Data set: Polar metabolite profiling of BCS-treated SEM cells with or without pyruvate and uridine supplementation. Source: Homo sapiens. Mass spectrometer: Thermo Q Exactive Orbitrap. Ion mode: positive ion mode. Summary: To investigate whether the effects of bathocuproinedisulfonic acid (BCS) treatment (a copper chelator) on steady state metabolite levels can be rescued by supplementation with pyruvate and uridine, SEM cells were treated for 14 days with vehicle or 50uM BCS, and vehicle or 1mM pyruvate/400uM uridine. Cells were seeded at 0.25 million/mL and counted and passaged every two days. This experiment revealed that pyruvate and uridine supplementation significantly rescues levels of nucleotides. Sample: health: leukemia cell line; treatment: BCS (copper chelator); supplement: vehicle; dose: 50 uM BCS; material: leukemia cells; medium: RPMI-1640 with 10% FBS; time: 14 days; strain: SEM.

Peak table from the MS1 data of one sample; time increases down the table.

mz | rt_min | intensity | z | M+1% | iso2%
150.127 | 9.49 | 7.6e4 | - | - | -
158.117 | 9.49 | 7.2e4 | - | - | -
229.199 | 9.49 | 6.9e4 | - | - | -
369.052 | 9.49 | 5.8e4 | - | - | -
227.113 | 9.51 | 4.0e5 | - | - | -
358.070 | 9.51 | 2.2e5 | - | - | -
100.075 | 9.51 | 1.6e5 | - | - | -
175.071 | 9.51 | 1.1e5 | - | - | -
377.048 | 9.51 | 1.0e5 | - | - | -
202.180 | 9.51 | 7.7e4 | - | - | -
544.174 | 9.51 | 7.6e4 | - | - | -
665.161 | 9.51 | 7.5e4 | - | - | -
684.195 | 9.51 | 7.3e4 | - | - | -
123.100 | 9.51 | 7.0e4 | - | - | -
152.047 | 9.54 | 4.2e5 | - | - | -
144.077 | 9.54 | 1.7e5 | - | - | -
120.055 | 9.54 | 1.5e5 | - | - | -
87.091 | 9.54 | 1.5e5 | - | - | -
610.178 | 9.54 | 1.4e5 | - | - | -
118.122 | 9.54 | 1.2e5 | - | - | -
111.055 | 9.54 | 1.2e5 | - | - | -
130.010 | 9.54 | 1.0e5 | - | - | -
187.180 | 9.54 | 9.8e4 | - | - | -
256.092 | 9.54 | 9.3e4 | - | - | -
327.077 | 9.54 | 7.5e4 | - | - | -
196.060 | 9.54 | 7.2e4 | - | - | -
87.104 | 9.54 | 7.0e4 | - | - | -
256.175 | 9.54 | 6.8e4 | - | - | -
130.054 | 9.56 | 4.1e5 | - | - | -
537.041 | 9.56 | 4.0e5 | - | - | -
148.107 | 9.56 | 3.9e5 | - | - | -
192.024 | 9.56 | 3.1e5 | - | - | -
295.112 | 9.56 | 2.8e5 | - | - | -
148.050 | 9.56 | 2.4e5 | - | - | -
100.087 | 9.56 | 1.2e5 | - | - | -
332.077 | 9.56 | 1.1e5 | - | - | -
130.033 | 9.56 | 9.6e4 | - | - | -
218.110 | 9.56 | 9.4e4 | - | - | -
145.097 | 9.56 | 9.1e4 | - | - | -
79.043 | 9.56 | 8.5e4 | - | - | -
143.154 | 9.56 | 8.3e4 | - | - | -
374.043 | 9.56 | 7.7e4 | - | - | -
235.153 | 9.56 | 6.6e4 | - | - | -
146.165 | 9.59 | 5.5e5 | - | - | -
170.042 | 9.59 | 5.2e5 | - | - | -
371.040 | 9.59 | 4.8e5 | - | - | -
317.081 | 9.59 | 4.4e5 | - | - | -
214.090 | 9.59 | 4.0e5 | - | - | -
89.055 | 9.59 | 2.5e5 | - | - | -
333.059 | 9.59 | 2.2e5 | - | - | -
274.103 | 9.59 | 2.0e5 | - | - | -
479.129 | 9.59 | 1.9e5 | - | - | -
226.037 | 9.59 | 1.8e5 | - | - | -
107.065 | 9.59 | 1.4e5 | - | - | -
260.076 | 9.59 | 1.4e5 | - | - | -
480.112 | 9.59 | 1.4e5 | - | - | -
339.063 | 9.59 | 1.4e5 | - | - | -
144.138 | 9.59 | 1.3e5 | - | - | -
174.204 | 9.59 | 1.1e5 | - | - | -
721.500 | 9.59 | 9.8e4 | - | - | -
203.175 | 9.59 | 9.7e4 | - | - | -
460.202 | 9.59 | 9.3e4 | - | - | -
502.108 | 9.59 | 7.9e4 | - | - | -
758.211 | 9.59 | 7.6e4 | - | - | -
181.122 | 9.59 | 7.0e4 | - | - | -
559.019 | 9.59 | 6.5e4 | - | - | -
167.154 | 9.59 | 5.9e4 | - | - | -
197.117 | 9.59 | 4.7e4 | - | - | -
138.091 | 9.59 | 4.6e4 | - | - | -
278.086 | 9.61 | 5.8e5 | 1 | 11 | -
129.138 | 9.61 | 1.9e5 | - | - | -
244.165 | 9.61 | 1.8e5 | - | - | -
269.099 | 9.61 | 1.8e5 | - | - | -
242.077 | 9.61 | 1.6e5 | - | - | -
198.052 | 9.61 | 1.5e5 | - | - | -
388.110 | 9.61 | 1.3e5 | - | - | -
160.133 | 9.61 | 1.3e5 | - | - | -
85.052 | 9.61 | 1.3e5 | - | - | -
177.159 | 9.61 | 1.2e5 | - | - | -
384.113 | 9.61 | 1.1e5 | - | - | -
227.102 | 9.61 | 1.1e5 | - | - | -
245.112 | 9.61 | 1.1e5 | - | - | -
272.137 | 9.61 | 1.0e5 | - | - | -
387.138 | 9.61 | 9.9e4 | - | - | -
351.031 | 9.61 | 9.3e4 | - | - | -
461.357 | 9.61 | 8.8e4 | - | - | -
75.031 | 9.61 | 8.2e4 | - | - | -
169.086 | 9.61 | 7.8e4 | - | - | -
548.142 | 9.61 | 7.7e4 | - | - | -
153.071 | 9.63 | 2.5e5 | - | - | -
263.087 | 9.63 | 2.4e5 | - | - | -
280.135 | 9.63 | 1.7e5 | - | - | -
371.096 | 9.63 | 1.5e5 | - | - | -
272.171 | 9.63 | 1.4e5 | - | - | -
234.019 | 9.63 | 1.3e5 | - | - | -
86.096 | 9.63 | 1.0e5 | - | - | -
434.332 | 9.63 | 8.2e4 | - | - | -
157.133 | 9.63 | 7.7e4 | - | - | -
157.169 | 9.63 | 7.2e4 | - | - | -
155.070 | 9.63 | 6.9e4 | - | - | -
